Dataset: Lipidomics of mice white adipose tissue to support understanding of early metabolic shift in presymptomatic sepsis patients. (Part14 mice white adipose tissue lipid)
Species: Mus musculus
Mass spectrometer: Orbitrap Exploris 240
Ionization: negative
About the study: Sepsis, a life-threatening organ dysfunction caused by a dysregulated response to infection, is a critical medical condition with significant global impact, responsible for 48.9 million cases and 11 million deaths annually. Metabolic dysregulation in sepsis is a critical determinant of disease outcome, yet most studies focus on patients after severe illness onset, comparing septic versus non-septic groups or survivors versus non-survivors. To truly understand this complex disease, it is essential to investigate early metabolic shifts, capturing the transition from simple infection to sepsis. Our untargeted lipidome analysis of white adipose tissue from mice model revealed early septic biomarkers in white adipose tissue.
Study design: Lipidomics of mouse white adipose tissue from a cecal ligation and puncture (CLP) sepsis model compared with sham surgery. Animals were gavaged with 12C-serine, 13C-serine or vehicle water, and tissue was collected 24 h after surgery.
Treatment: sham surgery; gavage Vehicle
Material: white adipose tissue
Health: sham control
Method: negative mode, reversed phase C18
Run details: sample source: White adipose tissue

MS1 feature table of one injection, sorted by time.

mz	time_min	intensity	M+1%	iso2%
271.921	13.91	1.3e5	-	-
680.575	13.92	7.9e5	54	-
707.594	13.92	3.9e5	-	-
1381.218	13.92	1.4e5	-	-
203.074	13.94	7.8e5	-	-
1012.201	13.94	6.5e5	67	42
1364.142	13.94	4.0e5	87	84
1387.168	13.94	3.1e5	104	78
729.177	13.94	1.9e5	-	-
951.234	13.95	9.1e5	89	84
298.047	13.95	8.1e5	-	-
1273.302	13.95	7.9e5	127	-
299.044	13.95	5.7e5	-	-
1011.200	13.95	4.9e5	-	-
201.071	13.95	4.1e5	-	-
871.690	13.95	3.9e5	62	-
654.560	13.95	3.1e5	-	-
1302.221	13.95	2.8e5	78	-
1399.213	13.95	2.1e5	-	-
1352.173	13.95	2.0e5	-	-
1097.202	13.96	1.2e6	-	-
1346.227	13.96	1.0e6	-	-
1341.193	13.96	8.3e5	86	42
521.082	13.96	7.0e5	45	-
1037.235	13.96	5.8e5	67	-
1101.257	13.96	5.2e5	90	81
935.109	13.96	4.1e5	-	-
1269.226	13.96	3.7e5	-	-
1049.637	13.96	3.5e5	-	-
1252.213	13.96	3.2e5	-	-
1272.303	13.96	2.9e5	-	-
975.631	13.96	2.9e5	73	-
227.494	13.96	2.7e5	-	-
1260.289	13.96	2.6e5	-	-
1293.203	13.96	2.5e5	-	-
937.108	13.96	2.4e5	-	-
1376.185	13.96	2.4e5	-	-
1397.216	13.96	2.0e5	-	-
981.649	13.97	4.8e5	67	-
1151.189	13.97	4.4e5	-	-
